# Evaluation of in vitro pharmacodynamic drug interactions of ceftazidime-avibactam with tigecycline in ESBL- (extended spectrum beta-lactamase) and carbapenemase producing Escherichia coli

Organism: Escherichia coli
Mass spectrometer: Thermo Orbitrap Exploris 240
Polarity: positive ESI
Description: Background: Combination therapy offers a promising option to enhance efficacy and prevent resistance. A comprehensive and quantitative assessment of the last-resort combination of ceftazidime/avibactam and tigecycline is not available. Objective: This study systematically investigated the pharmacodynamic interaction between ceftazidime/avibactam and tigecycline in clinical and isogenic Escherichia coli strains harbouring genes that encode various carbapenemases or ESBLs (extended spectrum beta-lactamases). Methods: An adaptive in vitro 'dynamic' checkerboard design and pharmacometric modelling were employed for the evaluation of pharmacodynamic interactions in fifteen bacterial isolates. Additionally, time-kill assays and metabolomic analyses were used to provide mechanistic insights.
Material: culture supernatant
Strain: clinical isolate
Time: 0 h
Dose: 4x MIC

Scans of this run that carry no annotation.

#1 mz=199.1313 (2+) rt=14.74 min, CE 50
[52.3213,19],[52.8773,17],[53.1321,16],[70.0653,21],[82.0654,18],[84.0810,78],[86.0961,100],[94.5475,20]
[110.0712,42],[116.0337,29],[153.5719,18],[228.4043,83],[228.4354,47],[332.7642,17]

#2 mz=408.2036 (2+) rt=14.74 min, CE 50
[228.3965,100],[228.4295,72],[228.4497,89]

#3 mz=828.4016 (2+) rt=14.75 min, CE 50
[171.0762,100],[173.2988,20],[228.4219,75],[242.1147,22],[247.2375,27],[300.1183,25],[388.2168,51],[416.7803,21]
[756.3839,30],[828.4012,41],[1240.5837,42]

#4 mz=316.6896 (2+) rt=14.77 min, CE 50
[70.0649,23],[74.0600,19],[84.0807,100],[86.0961,17],[112.0870,7],[115.0868,6],[129.1020,15],[130.0863,11]
[147.1128,6],[223.1200,6],[228.3977,7],[228.4288,25],[241.1286,22],[258.1571,11]

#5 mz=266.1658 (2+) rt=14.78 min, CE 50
[60.0556,9],[69.0696,8],[70.0650,49],[80.7186,7],[84.0807,100],[86.0965,10],[86.8019,7],[110.0709,51]
[112.0870,7],[113.6281,7],[149.2777,7],[200.5810,7],[225.1709,10],[228.4292,12]

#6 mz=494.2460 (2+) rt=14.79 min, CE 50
[103.2637,25],[106.0219,31],[129.1024,65],[132.6568,29],[171.0781,29],[173.0550,32],[180.7575,27],[211.6257,27]
[228.4127,100]

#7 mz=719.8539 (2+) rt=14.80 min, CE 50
[163.1519,8],[171.0763,35],[175.1190,9],[228.4059,17],[228.4309,14],[541.2543,20],[543.2670,10],[626.2903,11]
[634.8005,32],[719.8547,100],[771.4385,9],[984.4368,11],[1049.1012,9]

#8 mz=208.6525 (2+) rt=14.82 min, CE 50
[69.3501,8],[70.0651,57],[77.5822,9],[78.5278,10],[84.0449,10],[84.0806,100],[86.0967,25],[228.4174,71]
[288.2029,12],[322.9453,9]

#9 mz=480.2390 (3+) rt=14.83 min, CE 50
[171.0784,23],[228.4058,100],[417.5907,26],[490.7899,23],[501.2436,29],[568.0071,21]

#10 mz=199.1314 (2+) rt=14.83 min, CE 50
[69.0697,8],[84.0807,41],[86.0965,39],[87.8310,8],[94.3525,8],[110.0710,14],[112.9143,8],[150.8448,8]
[161.2148,8],[228.4113,100],[250.5532,8],[349.3833,8]

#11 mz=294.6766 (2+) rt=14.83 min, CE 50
[70.0651,17],[84.0806,100],[86.0964,19],[98.4739,9],[129.1026,11],[151.1277,10],[167.7489,11],[190.9478,8]
[197.1040,24],[214.1306,16],[225.7009,9],[228.4234,58],[246.4861,10],[369.3939,9]

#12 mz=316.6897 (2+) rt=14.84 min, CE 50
[70.0650,26],[74.0601,20],[84.0806,100],[86.0965,21],[112.0870,10],[117.5239,6],[129.1025,14],[130.0861,16]
[138.0660,7],[147.1130,9],[228.4004,7],[228.4265,13],[241.1294,20],[258.1582,12]

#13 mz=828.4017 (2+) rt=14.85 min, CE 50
[171.0768,63],[178.1626,39],[214.2573,32],[228.4114,100],[251.8189,33],[311.7149,44],[388.2229,40],[407.1575,35]
[635.9050,38],[1268.5906,43]

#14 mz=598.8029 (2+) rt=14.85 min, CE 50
[129.1009,9],[136.9856,7],[228.3955,22],[228.4269,100],[340.6516,7],[429.4252,8],[431.3168,8],[934.5515,7]
[1000.7757,8]

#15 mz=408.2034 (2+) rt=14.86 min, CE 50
[106.4028,12],[140.5969,12],[184.8552,16],[214.6318,13],[228.4175,100],[243.4690,14],[327.0251,13],[345.1873,14]
[347.9621,14],[370.5903,16],[444.1945,17],[466.1150,15]

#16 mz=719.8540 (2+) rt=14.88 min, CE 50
[171.0766,19],[190.2305,7],[218.5934,8],[218.6218,8],[228.3956,21],[228.4272,78],[302.8656,8],[423.4110,9]
[541.2562,32],[626.2853,17],[634.8032,34],[719.8524,100],[984.4545,11],[987.1093,8]

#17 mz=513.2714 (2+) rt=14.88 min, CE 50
[129.1025,100],[141.1034,27],[222.3595,24],[228.4272,83],[399.8124,24],[495.1357,23],[769.3828,36]

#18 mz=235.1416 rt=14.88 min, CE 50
[56.0494,5],[70.0652,2],[84.0806,100],[85.0839,99],[110.0710,5],[129.1022,3],[130.1060,4],[218.1221,3]

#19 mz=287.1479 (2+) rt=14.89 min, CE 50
[69.2179,7],[70.0650,21],[74.0601,9],[84.0811,14],[87.7380,9],[110.0712,20],[112.0870,11],[120.0807,20]
[129.1631,8],[129.1750,8],[185.1041,10],[228.4239,100],[400.2330,7]

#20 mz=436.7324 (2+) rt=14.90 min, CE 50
[97.8736,14],[129.1026,24],[129.9078,13],[139.4876,13],[228.4171,100],[308.8689,14]

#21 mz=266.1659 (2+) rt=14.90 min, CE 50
[66.4009,14],[70.0650,26],[84.0808,100],[110.0713,70],[110.9221,12],[129.1026,22],[130.7684,11],[170.3361,13]
[228.4092,45],[228.4575,14],[249.1346,17],[481.4337,14]

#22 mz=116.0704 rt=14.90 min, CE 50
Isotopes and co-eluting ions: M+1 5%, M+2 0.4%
[70.0650,100],[116.0705,20]

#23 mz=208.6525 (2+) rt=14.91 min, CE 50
[60.0556,8],[63.6233,8],[64.3492,10],[70.0650,58],[84.0443,14],[84.0807,100],[86.0962,25],[88.2850,10]
[101.6575,8],[175.1194,14],[181.0969,11],[181.6929,8],[228.4165,65],[288.2043,14]

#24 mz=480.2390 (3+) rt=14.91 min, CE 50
[167.8501,37],[228.4136,100],[281.6382,35],[439.1957,35],[740.2198,36]

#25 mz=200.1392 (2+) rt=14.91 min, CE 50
[59.1728,10],[68.0245,10],[70.0655,13],[84.0808,100],[86.0965,17],[90.1549,8],[99.0555,14],[175.1201,17]
[228.4172,70],[242.3333,9]

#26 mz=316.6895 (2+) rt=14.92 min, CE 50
[70.0653,44],[84.0809,90],[91.1244,27],[96.1035,26],[157.5276,24],[172.6324,27],[228.3992,60],[228.4312,100]
[267.8463,24],[528.7919,26]

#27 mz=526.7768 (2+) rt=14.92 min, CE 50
[110.0714,18],[228.4106,100]

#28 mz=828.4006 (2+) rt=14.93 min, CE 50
[187.3822,13],[228.4117,100],[259.9153,16],[305.4874,15],[388.2172,27],[448.1195,14],[523.3369,14],[607.7961,13]
[645.6818,15]

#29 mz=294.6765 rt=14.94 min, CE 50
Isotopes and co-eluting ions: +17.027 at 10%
[57.3576,27],[74.6917,30],[81.2725,29],[84.0809,95],[98.1326,29],[139.0211,30],[140.6084,29],[228.4161,100]

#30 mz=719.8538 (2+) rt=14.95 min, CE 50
[171.0758,26],[228.4114,77],[312.5468,11],[327.1747,11],[541.2534,14],[634.8105,29],[719.8580,100]

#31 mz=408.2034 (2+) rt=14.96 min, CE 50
[102.4048,24],[169.2291,22],[199.3720,22],[228.3987,40],[228.4292,100],[251.8556,24],[258.3906,22],[788.7547,24]

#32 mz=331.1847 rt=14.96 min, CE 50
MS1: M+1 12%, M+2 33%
[70.0650,100],[82.0649,76],[84.0810,93],[86.0962,57],[103.9737,53]

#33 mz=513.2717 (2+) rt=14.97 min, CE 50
[129.1025,75],[150.1073,28],[228.4203,100],[348.5844,26],[395.1696,28],[478.5670,30],[864.3835,28]

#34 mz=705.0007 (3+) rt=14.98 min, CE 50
[228.3850,57],[228.4346,100],[1059.8430,31],[1281.2653,30],[1551.2104,33]

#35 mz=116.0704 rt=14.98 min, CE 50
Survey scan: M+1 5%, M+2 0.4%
[70.0650,100],[116.0705,19]

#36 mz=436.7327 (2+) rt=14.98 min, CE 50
[101.0708,40],[113.9739,25],[126.2374,28],[129.1021,100],[134.1427,23],[134.7696,24],[175.1179,34],[228.4044,96]
[228.4350,61],[331.2075,36],[372.7038,54],[446.2366,61],[488.8548,27],[631.3450,27]

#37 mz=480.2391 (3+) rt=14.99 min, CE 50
[174.0299,27],[228.4133,100],[228.4398,29],[236.8758,28],[1180.6884,34]

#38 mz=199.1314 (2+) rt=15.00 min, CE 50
[63.8162,6],[64.1610,6],[69.0699,6],[74.0965,6],[78.3648,6],[84.0808,12],[86.0962,27],[110.0715,19]
[110.6162,6],[156.0766,12],[228.4226,100],[233.3475,7],[250.2294,5],[393.6156,5]

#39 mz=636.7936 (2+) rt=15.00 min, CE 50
[196.8720,19],[214.6810,21],[228.4171,100],[749.9784,21]

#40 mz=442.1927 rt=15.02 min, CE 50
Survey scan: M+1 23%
[70.0652,41],[84.0812,31],[110.0715,100],[129.1022,30],[193.1939,28]

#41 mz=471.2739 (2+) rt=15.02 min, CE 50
[110.0716,60],[129.1022,51],[139.5417,48],[148.4586,42],[166.5431,42],[173.1276,75],[217.1230,49],[228.3808,69]
[228.4040,100],[228.4567,59],[320.2522,38],[355.8699,42],[382.9014,41]

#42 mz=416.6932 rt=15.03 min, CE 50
[55.9583,47],[57.9412,52],[70.0652,96],[84.0448,81],[84.0809,100],[129.1031,52],[345.1582,39]

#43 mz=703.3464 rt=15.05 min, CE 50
[94.8513,19],[228.4061,100],[476.1070,18]

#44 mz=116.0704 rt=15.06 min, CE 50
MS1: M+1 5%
[70.0650,100],[116.0705,19]

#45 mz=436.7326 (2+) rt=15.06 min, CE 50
[91.6172,24],[101.0704,30],[127.0517,22],[129.1025,100],[165.9507,23],[175.1190,44],[181.7213,23],[228.3990,50]
[228.4303,95],[331.2088,42],[355.1515,27],[446.2402,42],[631.3586,28]

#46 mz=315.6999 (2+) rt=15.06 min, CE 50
[70.0651,11],[72.0808,34],[84.0806,100],[101.0472,7],[113.0675,6],[136.3344,7],[171.0883,7],[175.1186,9]
[200.4377,7],[228.4252,51],[464.3080,7],[502.2950,10],[584.1930,7]

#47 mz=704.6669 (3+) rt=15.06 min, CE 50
[150.9517,7],[171.0090,8],[205.7771,7],[228.3917,9],[228.4172,100],[535.5740,8],[676.0226,8],[677.3179,10]
[683.6758,8],[968.0601,8],[983.4236,9],[1328.0667,9],[1680.1707,9]

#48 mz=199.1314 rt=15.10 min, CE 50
[70.0650,55],[86.0963,100],[129.8102,43],[173.2313,43]

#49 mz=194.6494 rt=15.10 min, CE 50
[70.0652,21],[84.0808,100],[119.0433,16]

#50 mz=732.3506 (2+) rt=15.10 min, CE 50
[196.9437,8],[215.1942,8],[228.4077,100],[228.4392,24],[254.5252,7],[322.4340,8],[400.9542,8],[582.3030,11]
[732.3578,42]

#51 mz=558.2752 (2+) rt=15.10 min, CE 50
[117.8958,8],[129.1030,9],[140.3050,7],[228.4233,100],[362.8084,7]

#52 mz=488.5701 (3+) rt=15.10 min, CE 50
[228.3751,32],[228.3963,43],[228.4282,100],[228.4471,24],[277.3898,30],[342.2827,25],[424.3243,35],[496.4507,26]

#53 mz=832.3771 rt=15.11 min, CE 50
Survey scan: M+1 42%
[129.1026,100],[174.9532,82],[226.7966,75],[603.9462,77]

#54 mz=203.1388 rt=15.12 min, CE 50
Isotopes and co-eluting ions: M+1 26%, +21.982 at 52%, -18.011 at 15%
[51.0030,16],[84.0806,100],[86.0966,27],[100.0807,12]

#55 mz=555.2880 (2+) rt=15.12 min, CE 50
[129.1018,18],[152.0826,19],[228.3992,47],[228.4308,100],[274.5750,14],[555.2861,18],[1055.4762,18]

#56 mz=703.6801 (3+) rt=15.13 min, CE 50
[182.7558,18],[228.4080,100],[228.4509,25],[228.4726,29],[270.2898,19],[703.6865,46],[1277.1412,23],[2052.4822,21]

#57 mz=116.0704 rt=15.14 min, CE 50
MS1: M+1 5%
[70.0650,100],[116.0705,21]

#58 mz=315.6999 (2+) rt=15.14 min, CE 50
[70.0651,11],[72.0808,29],[77.7247,8],[78.5588,7],[84.0806,100],[95.9586,8],[96.4390,9],[145.5146,7]
[175.1187,9],[228.4168,71],[330.9732,9],[502.2900,9]

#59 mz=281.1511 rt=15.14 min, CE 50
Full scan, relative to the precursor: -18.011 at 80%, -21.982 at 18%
[70.0648,20],[80.1101,22],[134.0809,100],[152.8529,24]

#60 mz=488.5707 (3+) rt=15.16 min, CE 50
[165.3092,13],[228.4176,100],[283.9760,14],[468.9196,13]

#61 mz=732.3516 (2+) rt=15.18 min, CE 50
[197.1048,33],[198.7083,26],[228.3969,100],[228.4628,61],[260.6587,26],[267.7542,36],[582.7995,35],[675.3417,37]
[917.1268,31]

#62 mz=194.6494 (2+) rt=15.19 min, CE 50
[51.9239,5],[55.0543,6],[70.0654,7],[84.0807,100],[86.0963,39],[129.1020,8],[221.6106,7],[228.4258,44]
[276.2568,6]

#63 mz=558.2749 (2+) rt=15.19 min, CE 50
[126.5924,32],[128.3845,37],[129.1024,35],[228.4090,100],[350.2968,38],[372.7058,38]

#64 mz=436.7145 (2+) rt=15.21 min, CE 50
[133.9268,29],[139.0435,28],[153.1437,35],[228.4113,100],[376.2963,31],[727.3080,33]

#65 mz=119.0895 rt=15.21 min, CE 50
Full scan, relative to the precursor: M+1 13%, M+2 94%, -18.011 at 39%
[42.4557,47],[43.4290,53],[49.6525,52],[66.3646,47],[73.0840,100],[77.5772,63],[108.7289,56]

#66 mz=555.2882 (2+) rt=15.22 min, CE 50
[127.0869,60],[130.0862,46],[228.4299,100],[244.8058,29],[301.1890,36],[356.4418,32],[555.2855,36],[781.3941,38]
[1004.5566,36]

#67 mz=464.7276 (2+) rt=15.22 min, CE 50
[111.7023,22],[123.2297,19],[129.1031,23],[170.0517,19],[199.9486,21],[205.2867,23],[227.7545,21],[228.4175,100]

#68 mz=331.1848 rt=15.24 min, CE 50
[70.0653,56],[82.0651,100],[84.0811,47],[128.0700,66],[154.9241,40],[302.0726,54]

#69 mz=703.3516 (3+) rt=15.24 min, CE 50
[181.9214,26],[228.3247,24],[228.3793,53],[228.3847,46],[228.3925,42],[228.4326,100],[228.5024,22],[284.6507,24]
[287.7678,28],[296.4292,31],[400.7815,23],[584.2722,25],[703.3545,79],[995.2283,27]

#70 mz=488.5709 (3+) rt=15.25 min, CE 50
[228.3979,33],[228.4286,100],[346.9190,23]

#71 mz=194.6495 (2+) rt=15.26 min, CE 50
[69.0594,6],[70.0650,10],[73.3661,5],[84.0806,100],[86.0962,45],[129.1019,7],[147.1123,8],[228.4110,32]

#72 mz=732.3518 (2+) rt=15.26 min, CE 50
[171.0769,32],[228.4145,42],[257.7158,20],[277.3253,23],[372.0415,22],[380.7934,24],[582.3018,66],[732.3520,100]
[950.4630,32]

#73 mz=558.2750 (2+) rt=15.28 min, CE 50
[129.1027,26],[132.1532,16],[167.8613,16],[175.1185,19],[228.4247,100],[304.9480,18],[744.4086,21]

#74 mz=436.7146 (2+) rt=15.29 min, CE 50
[106.3826,12],[128.3267,11],[129.1026,17],[209.4353,12],[228.4024,100],[228.4355,69],[230.9663,14],[317.3619,13]
[359.4988,13],[494.2757,14],[651.1924,13]

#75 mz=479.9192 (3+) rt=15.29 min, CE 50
[190.8337,7],[228.4174,100],[289.2023,5],[362.7098,6],[402.0787,6],[550.9761,7]

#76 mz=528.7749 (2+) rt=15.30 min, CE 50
[129.1027,6],[228.4175,100],[228.4422,7],[249.5452,7]

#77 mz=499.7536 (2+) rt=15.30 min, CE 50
[112.9388,28],[138.2341,26],[140.7063,35],[219.5615,27],[228.4258,100],[530.8101,26],[645.3293,42],[705.7187,31]

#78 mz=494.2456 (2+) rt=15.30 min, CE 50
[129.1026,37],[150.6705,19],[191.5746,20],[228.3451,21],[228.4171,100],[266.9324,18],[306.0696,20],[587.1052,25]
[730.3804,22]

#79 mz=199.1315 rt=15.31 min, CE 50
[56.0146,26],[84.0808,100],[86.0966,63],[110.0709,37]

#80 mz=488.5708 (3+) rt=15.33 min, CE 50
[150.1907,15],[152.0320,14],[160.8619,14],[204.3222,14],[207.7577,16],[227.2101,15],[228.4115,100]

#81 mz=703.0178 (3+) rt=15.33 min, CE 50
[151.5568,19],[171.0766,24],[228.4031,100],[228.4357,71],[305.2243,19],[703.0210,54]

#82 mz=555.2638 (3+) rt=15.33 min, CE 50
[228.4167,100],[230.0847,22],[641.5527,25],[780.8320,24],[1384.1667,24]

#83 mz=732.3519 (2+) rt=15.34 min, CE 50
[153.5212,15],[171.0768,23],[197.1035,16],[219.0074,15],[228.4004,55],[228.4328,71],[544.6262,14],[582.3008,66]
[582.8011,16],[732.3518,100],[924.4021,17],[1419.8948,16],[1423.3141,18]

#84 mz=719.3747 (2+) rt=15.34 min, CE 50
[189.8789,11],[228.4178,100],[230.0742,12],[531.2483,15],[620.5280,13],[634.3304,16],[697.5803,13]

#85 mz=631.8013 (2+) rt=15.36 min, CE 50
[179.3862,4],[228.4176,100],[739.2479,4],[785.3439,5],[1067.8794,6],[1076.5051,5]

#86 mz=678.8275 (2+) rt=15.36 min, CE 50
[228.3974,33],[228.4286,100]

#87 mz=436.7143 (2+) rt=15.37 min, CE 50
[113.5935,16],[115.0870,17],[119.8475,15],[129.1024,20],[153.7730,14],[177.8369,15],[228.4104,100],[301.1917,15]
[420.7275,18],[501.2049,27],[629.2655,37],[728.8179,17],[765.8354,17]

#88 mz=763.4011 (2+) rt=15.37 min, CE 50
[228.4226,100],[383.0542,4],[638.3826,4],[691.8143,4],[1127.0665,4],[1157.6667,5]

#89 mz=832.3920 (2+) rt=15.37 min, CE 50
[150.0605,11],[152.6848,12],[228.4029,100],[228.4357,67],[265.4742,12],[314.4705,12],[823.2100,13],[832.3928,42]
[1044.0061,14]

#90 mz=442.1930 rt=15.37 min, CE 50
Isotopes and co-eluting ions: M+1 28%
[70.0650,30],[84.0806,76],[110.0714,100],[145.8806,28],[156.0768,68],[183.8872,34],[314.0976,32]

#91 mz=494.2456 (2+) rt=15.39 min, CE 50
[110.8129,24],[129.1025,100],[145.5420,30],[175.1191,29],[180.2743,27],[228.4160,77],[252.4193,24],[365.6970,59]
[577.6068,31],[598.5316,27],[721.3171,28],[730.3846,71]
